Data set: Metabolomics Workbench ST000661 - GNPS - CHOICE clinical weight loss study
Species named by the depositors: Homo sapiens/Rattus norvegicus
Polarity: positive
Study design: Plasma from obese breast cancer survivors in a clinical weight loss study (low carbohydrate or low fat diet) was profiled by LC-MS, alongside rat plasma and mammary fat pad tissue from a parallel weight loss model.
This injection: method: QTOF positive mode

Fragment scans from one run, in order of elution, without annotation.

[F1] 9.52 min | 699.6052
over 25%: 699.6056, 397.3825
5 to 25%: 601.5210, 579.5334
up to 5%: 447.2559, 397.4126, 395.3689, 369.2988, 317.2097, 303.2267, 287.2775, 257.2239, 247.2397, 243.2132, 215.1781, 137.1307, 133.1032, 123.1182

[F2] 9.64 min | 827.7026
over 25%: 827.7086
5 to 25%: 809.5908, 553.5096, 551.5019
up to 5%: 824.6763, 792.5613, 599.5258, 579.5211, 571.4691, 554.5466, 554.5085, 552.5131, 549.4995, 523.5340, 185.0782, 184.0727

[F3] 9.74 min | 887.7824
over 25%: 870.7260, 576.5066, 575.5029
up to 5%: 614.4865

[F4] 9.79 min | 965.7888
over 25%: 965.7826, 771.6465, 429.3745
5 to 25%: 445.3688
up to 5%: 907.7441, 905.6365, 889.7118, 880.7450, 647.5023, 621.4928, 601.5234, 503.4297, 217.0177

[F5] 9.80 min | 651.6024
over 25%: 651.6066, 367.3271
5 to 25%: 457.3260, 415.3693, 367.3585, 367.3455, 267.2736, 105.0683

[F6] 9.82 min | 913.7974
over 25%: 896.7410, 602.5219, 601.5189, 576.5099
5 to 25%: 897.6987, 626.5205, 604.5418, 577.5199, 575.5049

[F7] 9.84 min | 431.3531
over 25%: 237.0831, 195.0361
5 to 25%: 134.9787, 116.9682

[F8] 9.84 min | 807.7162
over 25%: 807.7151
5 to 25%: 771.6448, 509.4494, 184.0726
up to 5%: 790.6519, 789.7675, 772.6522, 590.5161, 583.3719, 579.4858, 577.5138, 576.5006, 575.4909, 562.4944, 550.4934, 548.4648, 534.4268, 525.4453, 521.4894, 511.4618, 222.0514, 59.0638

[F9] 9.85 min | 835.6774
over 25%: 835.6776
5 to 25%: 184.0722
up to 5%: 833.0850, 833.0117, 817.6609, 776.5922, 576.5104, 573.4825, 571.4845, 562.4857, 561.4921, 555.4542, 547.4832, 538.4791, 537.4782, 535.4740, 533.4503, 519.4378, 507.3039, 185.0770, 59.0644

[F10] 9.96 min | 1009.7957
over 25%: 1009.7818, 951.7278, 949.7248
5 to 25%: 927.7223, 924.7083, 851.7095

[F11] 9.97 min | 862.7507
over 25%: 845.7214, 599.5005, 575.5049, 551.5023, 547.4672
5 to 25%: 860.0434, 827.7125, 603.5376, 601.5140, 589.5197, 589.4766, 577.5109, 573.4861, 571.4697, 565.5264, 563.4944, 558.5593, 549.4863, 545.4583, 264.2660, 263.2343
up to 5%: 844.7360

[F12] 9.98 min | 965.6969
over 25%: 965.6946, 925.7250
5 to 25%: 645.4850, 621.4915
up to 5%: 663.4950, 599.5075

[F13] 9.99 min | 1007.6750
over 25%: 1007.6849, 949.7137, 925.7242
5 to 25%: 949.7386, 849.6855, 813.6024
up to 5%: 813.6888, 673.5203, 647.5043

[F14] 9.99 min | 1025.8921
over 25%: 1025.8915
5 to 25%: 184.0737
up to 5%: 1022.6052, 965.7142, 831.7523, 831.7224, 769.6770, 769.6568, 695.5009, 659.4544, 647.4989, 623.5042, 599.5090, 195.0346

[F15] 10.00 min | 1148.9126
over 25%: 1148.9188, 579.5331
5 to 25%: 720.5540
up to 5%: 570.3910

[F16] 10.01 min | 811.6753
over 25%: 811.6735, 184.0739
5 to 25%: 185.0766
up to 5%: 809.1308, 509.4522

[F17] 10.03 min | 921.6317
over 25%: 904.7460, 624.5071, 623.5032, 600.5059, 599.5029
5 to 25%: 918.8510, 903.7493, 886.7346, 626.5220, 625.5177, 622.4913, 621.4851, 602.5218, 601.5187, 574.4904, 573.4883, 339.2903, 337.2751, 287.2380, 269.2269, 203.1800
up to 5%: 338.2784

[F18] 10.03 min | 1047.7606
over 25%: 1047.7516, 195.0357
5 to 25%: 999.7561, 901.7152
up to 5%: 116.9712

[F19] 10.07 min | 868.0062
over 25%: 853.7308, 597.4847, 580.5260
5 to 25%: 849.7335, 849.7140, 835.7098, 769.6217, 673.9766, 600.5198, 599.5070, 594.5100, 589.4775, 579.5261, 578.5146, 577.5156, 575.4915, 573.4853, 551.4972, 549.4952, 541.4519, 523.4590, 261.2251

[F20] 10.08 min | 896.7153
over 25%: 879.7427, 601.5173, 599.5023, 597.4871
5 to 25%: 861.7330, 337.2745, 263.2373, 261.2218
up to 5%: 893.9194, 339.2896

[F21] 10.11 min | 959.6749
over 25%: 959.6848, 901.7242
5 to 25%: 937.7153, 877.7283
up to 5%: 942.7640, 941.8345, 901.7861, 899.7603, 876.7390, 849.6807, 638.5277, 597.4972

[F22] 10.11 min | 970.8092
over 25%: 649.5189, 625.5144, 623.4997
5 to 25%: 967.7084, 953.7592, 845.5461, 697.5189, 671.5006, 651.5334, 647.5013, 313.2538, 203.1786
up to 5%: 935.6961, 339.2916, 337.2771, 295.2519

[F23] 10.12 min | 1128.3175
over 25%: 1128.3124, 828.7865
5 to 25%: 827.7845, 604.5363, 603.5350, 429.0883, 355.0707
up to 5%: 1111.3026, 1111.0466, 975.7388, 828.8508, 826.7702, 606.5652, 577.1281, 503.1020, 415.0382, 341.0160, 295.1039, 281.0533, 221.0868, 184.0746

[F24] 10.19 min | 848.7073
over 25%: 603.5242, 577.5097, 576.5041, 575.4959, 574.4895, 573.4875, 551.4913, 550.4885, 549.4849, 548.4738
5 to 25%: 831.7340, 602.5208, 601.5158, 579.5242, 547.4700
up to 5%: 578.5219

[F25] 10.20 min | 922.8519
over 25%: 905.7578, 625.5175, 623.5023, 601.5179
5 to 25%: 649.5182, 575.5024, 339.2895, 337.2740, 287.2368, 269.2267, 203.1794
up to 5%: 919.8535, 887.7463, 603.5322, 599.5018

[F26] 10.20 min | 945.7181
over 25%: 945.7186, 625.5154, 623.5009, 601.5160
5 to 25%: 905.7582, 627.5248, 576.5148, 575.4987, 339.2905, 337.2731, 287.2393, 269.2247, 203.1788
up to 5%: 877.7292, 599.6086, 263.2372

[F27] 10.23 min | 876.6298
over 25%: 859.7545, 603.5220, 602.5137, 601.5078, 579.5170, 578.5129, 577.5079, 576.5062
5 to 25%: 858.7505, 600.5062, 575.4965
up to 5%: 263.2337

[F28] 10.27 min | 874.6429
over 25%: 857.7521, 601.5123, 600.5081, 599.5041, 579.5258, 578.5227, 577.5153, 576.5074, 575.5001, 574.4911
5 to 25%: 856.7483, 839.7405, 603.5285, 573.4885, 340.2935, 339.2894, 313.2746, 261.2217, 243.2105
up to 5%: 314.2789, 263.2355, 262.2255

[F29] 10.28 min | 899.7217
over 25%: 882.7623, 602.5218, 601.5182, 600.5071, 599.5031
5 to 25%: 864.7513, 626.5224, 625.5189, 604.5364, 603.5342, 576.5064, 575.5034
up to 5%: 896.9290

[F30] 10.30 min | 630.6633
over 25%: 612.6060, 264.2693, 262.2533
5 to 25%: 600.6093, 282.2799, 280.2630, 252.2691

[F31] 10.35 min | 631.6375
over 25%: 613.6079, 263.2561, 262.2525
5 to 25%: 281.2681, 280.2635, 265.2716, 264.2684, 251.2582, 250.2509
up to 5%: 601.6143

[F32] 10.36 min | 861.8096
over 25%: 844.7550, 843.8346, 604.5394, 603.5348, 602.5187, 588.5054, 587.5112, 576.5052, 574.4918, 566.5263, 564.5090, 563.5016, 562.4889, 561.4888
5 to 25%: 826.7349, 590.5262, 578.5161, 575.5079, 565.5130, 562.5255, 559.5107, 538.4869

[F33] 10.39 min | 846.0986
over 25%: 599.5033, 589.4879, 548.4686, 547.4642, 211.2053
5 to 25%: 600.5125, 575.4992, 548.4839, 546.4662, 369.3864

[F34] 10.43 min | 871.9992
over 25%: 868.9878, 858.7723, 854.7293, 853.7305, 615.5001, 602.5253, 601.5211, 600.5037, 589.4908, 577.5368, 576.5038, 575.4917, 574.4971, 573.4885
5 to 25%: 858.7239, 599.4960, 578.5043, 575.5282, 572.4849, 527.4857, 313.2796, 277.2140

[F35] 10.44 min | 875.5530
over 25%: 602.5231, 601.5190, 578.5220, 577.5187, 576.5071, 575.5033
5 to 25%: 858.7632, 857.7577
up to 5%: 263.2372

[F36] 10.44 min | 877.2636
over 25%: 603.5252, 602.5227, 579.5250, 578.5219, 577.5121, 576.5067
5 to 25%: 859.7621, 601.5173, 575.5032

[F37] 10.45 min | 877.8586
over 25%: 604.5302, 603.5269, 602.5234, 580.5292, 579.5264, 578.5184, 577.5126, 576.5069
5 to 25%: 860.7697, 601.5189, 575.5037
up to 5%: 875.0060

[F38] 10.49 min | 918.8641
over 25%: 918.8635
5 to 25%: 614.6240, 264.2688
up to 5%: 900.7618, 858.7097, 828.6688, 614.5201, 392.3900

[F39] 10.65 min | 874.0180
over 25%: 856.7469, 600.5084, 576.5065, 575.5018
5 to 25%: 602.5187, 601.5222, 599.5037, 578.5223, 574.4916, 573.4962
up to 5%: 871.0048, 603.5383

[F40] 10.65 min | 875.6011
over 25%: 603.5372, 602.5229, 601.5175, 578.5217, 577.5157, 576.5063, 575.5026
5 to 25%: 875.6013, 873.0177, 858.7549, 857.7187, 604.5267, 600.5115, 579.5353, 577.5341, 576.6897, 575.5320, 574.4866
up to 5%: 265.2600

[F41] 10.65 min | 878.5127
over 25%: 605.5391, 604.5366, 603.5353, 580.5381, 579.5276, 578.5206, 577.5154, 576.5078
5 to 25%: 860.7692, 581.5394, 575.5040

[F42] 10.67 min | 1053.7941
over 25%: 1053.7988, 195.0353
5 to 25%: 590.5215, 184.0735
up to 5%: 1002.8254, 917.8362, 908.7875, 625.5187, 116.9690

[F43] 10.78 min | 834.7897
over 25%: 575.5053, 561.5182, 537.5206, 184.0734
5 to 25%: 817.7601, 589.5566, 577.5212, 575.5377, 563.5419, 549.4948, 537.4916, 535.4803
up to 5%: 577.5110, 563.5117, 523.4717, 416.3683, 125.0020

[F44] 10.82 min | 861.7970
over 25%: 861.7849
5 to 25%: 605.5500, 602.5256, 579.5334, 577.5182, 564.5226, 563.5018
up to 5%: 844.7615, 843.7759, 843.7173, 803.5994, 619.5511, 601.5139, 588.5292, 576.5107, 566.5562, 565.5515, 562.5312, 562.4940, 561.4890, 551.5090, 239.2350

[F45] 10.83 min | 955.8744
over 25%: 938.8276, 634.5845, 633.5790
5 to 25%: 682.5852, 656.5668, 654.5539, 653.5516, 628.5357, 627.5340, 626.5209, 287.2385, 269.2257, 203.1798
up to 5%: 655.5627, 625.5145, 608.5672, 600.5102, 288.2400

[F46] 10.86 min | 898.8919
over 25%: 881.7609, 601.5195, 599.5035
up to 5%: 577.5204

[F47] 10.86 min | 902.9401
over 25%: 605.5475, 603.5345, 601.5183
5 to 25%: 885.7862, 604.5373, 602.5237

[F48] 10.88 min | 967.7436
over 25%: 967.7512
5 to 25%: 909.7886
up to 5%: 950.8353, 949.7393, 925.7783, 907.7726, 882.7538, 879.6281, 622.5909, 621.5952, 579.5252

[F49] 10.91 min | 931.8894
over 25%: 914.8236, 634.5847, 633.5808, 632.5696, 631.5642, 630.5530, 604.5375, 602.5225, 601.5185
5 to 25%: 928.8924, 658.5849, 657.5797, 629.5504, 608.5692, 606.5527, 605.5485, 603.5344, 576.5071, 574.4886
up to 5%: 896.8141, 660.5989, 575.5057

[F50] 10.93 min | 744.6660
over 25%: 744.6604, 397.3838
5 to 25%: 727.6583, 603.5306
up to 5%: 684.5735, 603.5459, 257.2323, 221.0462

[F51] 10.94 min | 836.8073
over 25%: 836.7983, 577.5206, 563.5397, 537.5236, 184.0732
5 to 25%: 819.7791, 591.5726, 591.5330, 551.5014, 549.4876, 537.4874, 535.5070
up to 5%: 565.5540

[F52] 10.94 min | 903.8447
over 25%: 604.5380, 603.5347, 602.5224
5 to 25%: 886.7960, 606.5545, 605.5469, 601.5203

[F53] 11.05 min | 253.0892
over 25%: 195.0369, 116.9690, 59.0646
5 to 25%: 253.0913, 134.9787

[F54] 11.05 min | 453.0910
over 25%: 259.0661, 217.0184
5 to 25%: 453.0960

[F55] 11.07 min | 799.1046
over 25%: 605.0735, 411.0453, 217.0181
5 to 25%: 799.1003, 587.0552

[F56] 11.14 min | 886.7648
over 25%: 886.7672
5 to 25%: 429.3719, 165.0910
up to 5%: 883.9619, 798.6331, 601.5218, 589.5190, 458.3952

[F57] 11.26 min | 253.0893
over 25%: 195.0362, 116.9692, 59.0645
5 to 25%: 253.0899, 134.9793

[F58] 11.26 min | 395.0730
over 25%: 395.0742, 201.0441
5 to 25%: 140.9869, 98.9398
up to 5%: 335.0577, 158.9975

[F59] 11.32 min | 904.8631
over 25%: 605.5477, 604.5388, 603.5333
5 to 25%: 887.7946, 631.5646, 607.5609, 606.5551, 602.5261
up to 5%: 577.5192

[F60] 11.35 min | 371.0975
over 25%: 329.0087, 195.0361, 116.9682
5 to 25%: 355.0708, 353.0475, 310.9964, 268.9521, 184.8560
up to 5%: 266.9996, 134.9780

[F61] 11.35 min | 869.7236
over 25%: 869.7334
5 to 25%: 851.7261, 613.4834
up to 5%: 841.7194, 784.5887, 767.6044, 729.5989, 615.4904, 613.4698, 599.5406, 589.4872, 577.5085, 575.5080, 548.4819, 487.3808, 277.2260, 277.2119

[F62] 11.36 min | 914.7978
over 25%: 914.7972, 486.4311
5 to 25%: 429.3725, 165.0916

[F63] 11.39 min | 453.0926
over 25%: 259.0651, 217.0182
5 to 25%: 453.0942
